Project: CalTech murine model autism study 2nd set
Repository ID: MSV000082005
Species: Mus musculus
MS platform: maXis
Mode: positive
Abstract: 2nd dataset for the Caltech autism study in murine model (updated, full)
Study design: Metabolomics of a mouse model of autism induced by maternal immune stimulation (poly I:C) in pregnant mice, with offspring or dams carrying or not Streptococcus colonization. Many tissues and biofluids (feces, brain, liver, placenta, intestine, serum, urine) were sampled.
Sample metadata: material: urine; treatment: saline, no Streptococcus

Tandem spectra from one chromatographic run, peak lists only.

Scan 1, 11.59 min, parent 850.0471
245.9349:42
264.9971:53
329.9789:46
388.9903:57
536.4086:43
543.9584:82
563.9606:54
655.9831:53
675.9747:161
742.5693:50
805.5240:47
807.9998:999
809.0031:196
850.0490:276

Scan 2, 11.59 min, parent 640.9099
87.0423:97
158.9631:33
195.1065:40
198.1142:52
229.1436:49
256.9682:33
287.1850:32
500.8699:42
617.4140:49
637.4139:34
637.9250:212
638.4343:131
639.3356:39
640.9123:999

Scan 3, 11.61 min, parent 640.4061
87.0466:33
107.9719:21
137.0039:23
185.1171:20
214.1428:24
281.1065:18
284.1547:31
355.2443:20
511.7368:23
535.3513:26
617.4127:23
637.9299:72
638.4378:100
640.4090:999

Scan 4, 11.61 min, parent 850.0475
158.9668:35
175.9877:61
236.9620:53
245.9345:50
349.9971:39
542.8400:42
675.9866:105
694.0004:47
807.8923:66
807.9966:999
808.1170:42
809.0093:176
809.0591:66
850.0568:450

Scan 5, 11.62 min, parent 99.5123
74.9382:51
78.9949:72
88.0048:278
89.0025:75
97.0090:999
98.0082:140

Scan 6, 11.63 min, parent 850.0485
318.0148:34
319.9428:48
320.9178:43
359.9475:61
431.9459:51
543.9652:50
561.9968:39
629.6689:41
635.9734:48
655.9642:59
675.9836:56
808.0015:999
809.0035:162
850.0450:379

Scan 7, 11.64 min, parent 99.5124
87.0023:68
87.9854:58
88.0044:248
93.9548:61
96.9925:180
97.0088:999
98.0095:197

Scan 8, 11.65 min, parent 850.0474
227.9227:52
246.9177:67
299.9281:47
523.9597:47
543.9617:64
563.9678:41
674.5991:39
675.9764:61
676.0065:87
807.9118:52
807.9994:999
808.9881:187
810.0153:70
850.0486:476

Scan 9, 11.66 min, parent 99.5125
85.0785:131
87.0062:107
88.0038:777
89.0062:242
96.0107:99
97.0088:999
97.9405:55
97.9627:91
98.0075:155

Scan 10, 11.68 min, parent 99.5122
79.0178:79
79.9906:53
88.0064:98
89.0024:95
90.0609:61
97.0090:999
98.0073:156

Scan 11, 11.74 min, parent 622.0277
124.0880:80
168.9765:69
174.0811:80
185.9499:61
217.0419:61
228.8151:67
351.9294:77
460.7683:63
477.9811:105
560.5262:55
570.1160:61
619.3643:161
620.3684:78
622.0266:999

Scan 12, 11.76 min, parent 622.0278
87.0444:93
90.9767:141
166.1274:98
194.9704:85
238.8984:98
242.8540:88
246.9176:117
413.9754:117
479.0207:93
540.0004:104
618.7433:96
619.3640:255
620.3943:98
622.0279:999

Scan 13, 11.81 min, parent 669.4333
87.0445:55
200.1218:19
203.1255:19
287.1831:15
568.1876:17
643.5886:16
646.4291:23
646.9453:31
666.7736:43
666.9509:172
667.1073:55
667.4041:29
667.4579:98
669.4329:999

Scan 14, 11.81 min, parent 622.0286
81.0297:107
99.0789:151
144.8238:110
157.1209:99
206.1118:121
264.1770:103
289.9455:154
290.0040:110
478.0135:121
619.3123:246
619.3648:195
619.4094:143
620.3740:202
622.0305:999

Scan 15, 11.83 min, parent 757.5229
117.0930:43
181.1416:41
184.0708:76
190.8934:34
212.9220:31
302.2048:32
670.4764:35
679.4624:32
692.5335:31
711.9710:60
755.0361:94
755.5458:57
755.8677:30
757.5173:999

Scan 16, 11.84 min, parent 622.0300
81.0512:88
171.9725:123
175.1327:99
206.1399:91
331.9527:93
393.9306:91
429.2914:133
475.9980:99
573.3702:112
619.3732:426
619.4313:101
620.2191:109
620.3702:168
622.0315:999

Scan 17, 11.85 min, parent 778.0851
117.0939:81
135.0068:81
200.8613:81
242.8558:111
246.1190:79
259.8931:84
407.2703:84
476.6930:79
653.3022:84
693.9898:999
695.6290:84
736.0406:174
759.6705:84
778.0846:250

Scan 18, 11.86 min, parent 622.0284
116.9974:75
157.1221:110
175.1464:75
177.1192:89
184.0760:96
190.9159:78
245.1092:73
285.9532:73
393.9704:130
515.3173:75
540.0072:105
619.3799:240
620.3809:73
622.0258:999

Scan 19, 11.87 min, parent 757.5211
80.9494:68
81.0355:39
175.1381:77
184.0731:77
184.8874:51
556.3046:41
669.9234:58
705.9212:44
711.9468:69
712.9755:40
749.1050:47
755.0345:96
755.5496:181
757.5206:999

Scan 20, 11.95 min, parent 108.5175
84.0042:144
97.0096:843
98.0137:999
107.0027:377

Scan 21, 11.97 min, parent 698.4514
81.0309:24
87.0431:70
117.0896:22
200.1201:21
287.1866:26
291.1498:18
589.3531:18
641.1766:20
646.9506:24
675.9375:20
695.9286:24
695.9786:140
696.4729:86
698.4513:999

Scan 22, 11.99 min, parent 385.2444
109.1028:94
160.9965:208
161.9755:120
186.9001:72
216.9793:72
227.9750:94
250.9131:78
273.1298:111
320.7946:78
338.3318:75
358.7812:85
383.1631:156
383.2741:309
385.2458:999

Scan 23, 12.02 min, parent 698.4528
81.0274:12
87.0448:53
101.0986:11
117.0908:16
200.1228:18
203.1315:19
258.1604:14
415.2323:12
559.5141:13
675.4478:27
675.9582:18
695.9722:175
696.4721:238
698.4517:999

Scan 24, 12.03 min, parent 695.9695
87.0443:615
101.0953:111
200.1231:249
223.2001:114
414.2732:145
428.6963:121
559.5264:145
591.3804:135
639.3475:111
675.4487:353
675.9574:301
690.1583:138
693.4584:121
695.9713:999

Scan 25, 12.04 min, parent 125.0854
84.9589:92
115.9601:445
116.9712:234
125.0843:999

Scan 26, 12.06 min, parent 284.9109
215.8911:184
228.8924:492
230.8923:209
233.9013:527
242.2721:253
243.2827:219
243.8824:293
246.9031:378
251.9081:298
261.8943:999
263.8947:308
279.9050:741
280.8995:219
283.2658:219

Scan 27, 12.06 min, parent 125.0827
83.0616:196
115.9633:627
116.9690:587
125.0847:999

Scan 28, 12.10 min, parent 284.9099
212.8873:159
215.8924:164
228.8944:228
233.9012:194
235.8952:215
238.8833:245
242.2756:254
253.9158:142
261.8957:999
263.8913:224
265.2438:164
279.9028:534
280.9177:181
283.1102:172

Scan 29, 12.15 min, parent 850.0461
175.9886:46
229.9227:47
245.9416:56
359.9425:48
451.9486:48
471.9494:44
484.7113:46
543.9617:44
675.9665:91
695.9718:47
807.8958:51
808.0009:999
809.0016:269
809.9877:96

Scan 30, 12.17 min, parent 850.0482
249.0034:38
299.9288:47
319.9315:52
563.9669:52
569.6180:37
675.9903:90
774.4638:34
807.8633:47
807.9993:999
808.9969:197
809.0458:56
809.9854:45
846.5698:34
850.0516:334

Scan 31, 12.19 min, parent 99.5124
83.0852:140
88.0035:439
93.9457:84
97.0091:999

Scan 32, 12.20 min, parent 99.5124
74.9357:85
88.0050:265
90.0048:175
97.0100:999

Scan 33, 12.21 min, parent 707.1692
87.0443:192
167.0548:64
175.1255:52
223.0650:43
224.0652:90
225.0450:58
285.0076:51
299.0608:43
355.0722:46
371.0991:48
432.0901:53
447.1346:57
705.4689:68
707.1668:999

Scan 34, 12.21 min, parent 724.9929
87.0438:476
117.0949:85
203.1273:145
229.1455:134
233.1722:118
495.2769:78
515.3254:88
675.4756:99
681.4720:94
685.4238:180
687.4626:81
704.4702:156
704.9700:152
725.0021:999

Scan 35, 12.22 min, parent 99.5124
79.0186:76
83.9948:68
88.0039:291
88.9994:179
92.9481:135
97.0108:999

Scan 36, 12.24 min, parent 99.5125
83.0841:116
88.0009:296
88.0519:107
97.0095:999
98.0084:264

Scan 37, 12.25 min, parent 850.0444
237.9406:38
246.9177:31
284.8199:30
299.9303:46
365.7757:30
543.9541:33
607.9633:31
635.9603:36
675.9706:94
676.9951:33
807.8157:49
808.0016:999
809.0000:196
850.0452:346

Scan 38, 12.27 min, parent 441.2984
87.0460:57
167.0570:48
184.8872:53
190.9019:48
264.1160:82
310.1273:48
315.1983:61
338.3217:80
352.6760:57
361.0081:59
373.7420:53
389.7018:53
390.2018:84
441.2995:999

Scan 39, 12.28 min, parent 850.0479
184.9642:37
190.8992:40
194.1401:37
359.9395:55
441.3043:44
607.9731:38
655.9662:41
656.0045:42
675.9681:113
807.8672:39
808.0024:999
809.0020:164
810.0264:55
850.0490:454

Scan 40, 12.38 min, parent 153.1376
83.0836:80
109.0793:154
111.9260:57
124.0875:44
153.1380:999

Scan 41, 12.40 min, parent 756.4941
81.0313:18
87.0432:23
203.1288:24
229.1415:17
258.1650:10
261.1656:11
441.2970:12
704.9568:12
710.9890:15
733.4843:22
733.9847:33
754.0156:227
754.5182:220
756.4941:999

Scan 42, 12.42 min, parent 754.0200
87.0427:648
258.1685:124
287.1918:110
341.1961:104
546.6513:92
704.4687:88
711.9490:135
711.9903:92
733.4976:402
733.9896:287
734.9926:92
735.4974:102
751.5614:163
754.0161:999

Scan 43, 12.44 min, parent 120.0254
76.9303:362
106.0151:999
108.9102:517
108.9857:345
114.9517:258
114.9816:310

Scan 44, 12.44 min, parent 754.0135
87.0436:512
258.1650:125
669.9208:136
704.4767:138
704.9695:210
705.4683:122
710.5096:360
733.4969:241
733.9960:346
734.4886:293
734.9909:149
750.5027:127
752.0461:172
754.0151:999

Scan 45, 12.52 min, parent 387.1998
82.9441:155
138.0603:124
151.9439:124
169.0621:119
180.1432:230
218.9213:128
252.8789:141
260.9477:115
282.9141:137
352.0235:137
359.7676:137
385.2122:155
385.2565:911
387.1982:999

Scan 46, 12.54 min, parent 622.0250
87.0422:205
90.9753:98
229.1431:96
278.1793:91
285.9736:84
330.9520:81
448.7149:84
452.7126:100
475.9904:129
573.3657:189
619.1255:129
619.3621:497
619.4851:163
622.0292:999

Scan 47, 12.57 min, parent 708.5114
157.1256:323
327.0806:354
439.2078:521
495.2644:800
551.3262:610
579.9725:310
607.3934:752
608.3954:287
663.4529:884
705.4703:473
705.7808:416
706.1464:999
706.4890:561
708.5106:424

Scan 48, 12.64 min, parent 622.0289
87.0444:230
117.0874:95
190.8987:166
272.1951:105
294.2084:107
319.8648:130
331.9532:112
573.3630:174
618.4329:125
619.3706:846
619.6489:89
620.2557:115
620.3681:291
622.0273:999

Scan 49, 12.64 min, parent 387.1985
171.0170:74
188.0254:92
190.8990:92
223.2054:125
284.7993:81
299.1555:66
304.9776:85
326.0020:77
339.2005:66
340.8628:74
375.7497:118
385.0904:88
385.2570:641
387.1974:999

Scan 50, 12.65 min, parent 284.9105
116.9716:254
186.9919:145
220.8722:120
228.8890:145
233.8994:438
234.8984:131
243.8796:166
251.9082:176
261.8926:636
262.8922:124
263.8904:169
277.9076:134
279.9046:999
281.9012:141

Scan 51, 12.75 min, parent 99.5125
84.9443:96
88.0047:215
97.0082:999
98.0070:178

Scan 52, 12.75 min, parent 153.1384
125.0755:113
153.1384:999

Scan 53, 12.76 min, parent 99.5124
76.9324:41
83.0823:50
88.0042:196
89.9547:39
92.9458:48
97.0097:999
97.1356:25

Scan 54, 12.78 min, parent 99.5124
88.0033:340
97.0103:999
98.0074:206

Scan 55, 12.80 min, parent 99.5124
88.0094:121
89.0029:93
97.0102:999
98.0079:111

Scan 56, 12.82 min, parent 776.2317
87.0450:241
223.0657:203
225.0435:241
285.0135:273
297.0827:271
299.0614:596
355.0704:999
359.0253:273
371.0995:428
429.0898:462
430.0858:200
445.1209:382
447.1205:182
693.9955:323

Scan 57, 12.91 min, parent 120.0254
76.9338:500
78.9307:714
96.9390:642
100.0147:856
102.0507:999
109.0180:821
118.0194:749
118.1460:571

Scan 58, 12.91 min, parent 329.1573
77.0040:92
151.1036:86
189.8712:92
198.0744:89
235.8952:264
239.8863:102
245.8761:99
246.8839:86
262.2196:89
263.8900:300
265.8848:86
281.9028:224
286.9042:181
329.1556:999

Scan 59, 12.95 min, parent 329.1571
90.9765:77
217.9016:103
227.1113:103
230.8888:135
235.8970:145
245.1819:77
259.8981:77
261.9082:93
263.8940:206
264.8908:116
265.8903:270
281.9026:106
284.8100:212
329.1583:999

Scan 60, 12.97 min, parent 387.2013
117.9600:109
126.0263:131
133.9764:146
171.0117:97
184.8824:105
216.9378:146
270.9423:105
317.8970:109
341.1878:123
345.7731:109
346.9294:112
385.2542:655
385.3588:116
387.1985:999

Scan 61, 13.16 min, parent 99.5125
74.9401:110
78.9993:53
88.0096:141
89.9665:30
97.0102:999
98.0103:45

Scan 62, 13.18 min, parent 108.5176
88.0062:285
92.9498:128
97.0092:654
97.9534:158
98.0158:999
100.0170:225
106.0169:443

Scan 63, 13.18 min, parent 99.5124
77.9330:70
78.9835:53
79.0001:54
88.0040:163
88.9986:45
93.0008:41
97.0107:999
97.0815:49
97.1326:46
98.0072:204

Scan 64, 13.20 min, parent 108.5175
80.9395:40
97.0101:202
98.0137:999
100.0137:94
106.1294:50

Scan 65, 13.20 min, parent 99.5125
74.9362:45
78.9992:18
83.9973:18
88.0033:199
89.0027:48
92.0075:26
92.9519:23
96.0107:26
96.9570:22
97.0099:999
97.9757:22
98.0076:84

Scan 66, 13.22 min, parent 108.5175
80.8748:86
86.8988:60
88.0043:105
89.0094:151
92.9483:51
96.0137:146
97.0104:179
98.0140:999
98.9534:58
104.0355:60
105.0052:70
106.0140:123
107.0142:135

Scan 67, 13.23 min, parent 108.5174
86.0070:63
87.0050:95
88.0065:142
89.9087:50
97.0108:59
98.0131:999
100.0119:101
106.0161:112

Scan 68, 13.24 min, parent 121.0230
78.9291:288
89.0015:484
92.8988:530
96.9773:348
98.0074:984
106.0144:484
107.0094:711
109.0160:409
110.0139:999
111.0243:303
112.0178:409
112.9684:288
117.9586:257
118.9673:742

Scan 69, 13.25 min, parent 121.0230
78.9205:316
97.9979:286
104.9514:255
109.0148:999
110.0131:428
111.0214:214
114.9527:194
114.9807:235
116.9708:184
117.9609:326
118.9538:184
118.9688:439

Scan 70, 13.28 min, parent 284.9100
116.9694:203
192.8717:190
210.8841:273
228.8954:162
233.9026:168
235.8936:168
238.8799:257
249.9148:203
251.9103:200
261.8929:951
262.9003:165
263.8862:244
279.9038:999
281.9004:174

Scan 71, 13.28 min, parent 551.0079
115.9636:575
526.9869:241
527.9985:564
528.4900:277
528.9952:431
529.4885:244
536.9413:187
536.9985:999
537.4977:180
537.9968:582
538.5049:205
538.9976:241
539.4990:579
548.5038:288

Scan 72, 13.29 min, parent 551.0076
115.9620:403
133.9734:210
210.9301:161
496.8026:149
527.0024:447
527.9953:785
528.4874:230
528.9862:556
536.9990:999
537.5042:201
537.9958:379
539.4933:491
539.9618:169
540.5014:270

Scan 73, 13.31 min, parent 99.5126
87.0027:187
88.0037:192
88.0226:128
90.9493:42
92.9485:44
96.0099:130
97.0102:999
97.9875:63
98.0077:220

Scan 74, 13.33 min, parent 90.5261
78.9719:44
78.9983:57
79.0195:267
87.0043:302
88.0054:285
88.0229:999

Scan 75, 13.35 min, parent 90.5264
77.9993:138
79.0009:74
79.0173:229
82.0129:52
87.0038:597
88.0227:999

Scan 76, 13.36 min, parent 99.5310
74.9394:73
79.0231:112
86.9037:73
87.0041:545
87.0682:80
87.0841:73
87.9900:121
88.0178:75
89.0062:75
90.9453:184
92.9479:199
96.0088:919
97.0101:999
98.0074:145

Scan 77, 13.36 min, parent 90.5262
77.0124:60
77.9984:41
78.9982:54
79.0178:159
87.0053:738
88.0236:999
88.0487:25

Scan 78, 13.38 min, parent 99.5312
74.9388:62
77.9799:70
77.9984:70
79.0180:147
86.9839:60
87.0034:249
88.0032:600
88.0234:136
88.0611:75
90.9459:132
95.9926:164
96.0114:505
97.0093:999
97.0270:302

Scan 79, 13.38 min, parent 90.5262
77.0180:133
79.0187:385
87.0041:699
88.0025:542
88.0217:999

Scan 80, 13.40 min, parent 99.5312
79.0177:154
86.0205:72
87.0044:347
87.9806:103
88.0050:318
88.0250:310
90.9494:83
92.9480:70
96.0100:635
96.9426:105
96.9922:130
97.0099:999
97.0274:470
98.0087:318

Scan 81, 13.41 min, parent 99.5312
78.0152:48
83.0860:50
86.8854:46
87.0040:999
88.0051:306
88.0238:340
89.0011:72
90.9475:148
91.0266:64
93.0022:74
96.0098:591
97.0100:597
98.0076:228

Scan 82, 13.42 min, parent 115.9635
74.9366:447
75.9472:105
92.9474:210
93.0004:116
101.0239:142
102.9453:131
105.9322:179
112.9654:131
113.0207:131
115.9630:999

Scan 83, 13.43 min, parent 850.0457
451.9590:42
543.9624:59
563.9657:65
641.6971:37
675.9703:74
711.6496:35
761.1196:38
776.0926:50
783.0593:48
801.5032:49
808.0001:999
809.0087:204
845.4677:38
850.0502:329

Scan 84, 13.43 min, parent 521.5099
186.9917:160
250.9475:190
385.2338:134
390.2378:142
433.9387:145
456.5462:149
460.2408:134
488.7848:123
498.4979:675
498.7173:149
507.4991:999
507.9939:224
510.0042:138
518.9927:123

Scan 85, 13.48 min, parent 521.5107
364.8229:164
414.8786:155
451.4910:224
464.0390:160
464.8453:219
473.2759:150
486.7800:169
488.8428:205
498.4957:575
498.9970:370
507.4973:999
508.5098:210
514.7223:150
519.0165:274

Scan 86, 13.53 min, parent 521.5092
232.9225:117
330.9571:120
339.2334:107
379.8502:140
401.8691:144
464.5477:107
475.7555:117
476.0074:134
478.8587:134
491.2899:110
498.4915:528
507.5019:999
508.0018:204
519.0101:150

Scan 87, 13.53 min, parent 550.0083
115.9590:183
133.9716:187
212.9208:101
451.9534:77
466.8279:118
526.9926:999
527.4972:112
527.9911:254
530.0071:82
536.9910:224
537.9992:215
538.4935:153
538.9988:142
545.9517:194

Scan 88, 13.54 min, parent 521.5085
206.9873:127
300.8399:123
418.8256:134
435.8770:145
451.3291:130
451.4905:123
459.8251:123
470.2842:160
477.9984:127
498.4457:186
498.4980:939
507.5006:999
508.0000:317
510.0189:231

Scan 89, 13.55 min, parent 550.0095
95.0086:146
113.9685:146
115.9608:426
133.9702:401
135.9732:137
395.6536:140
503.7531:207
526.4763:137
526.9926:999
527.4925:309
528.9998:293
536.9936:150
537.9875:375
543.9532:165

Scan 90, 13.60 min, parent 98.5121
77.9988:51
86.0071:34
86.9650:46
87.0039:449
89.0186:34
90.9485:99
95.0123:75
95.9767:30
96.0095:999
96.0562:24

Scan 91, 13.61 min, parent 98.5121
79.0198:32
86.0067:51
86.9110:27
87.0048:796
88.0214:37
90.9493:53
95.0074:34
96.0095:999
97.0089:32
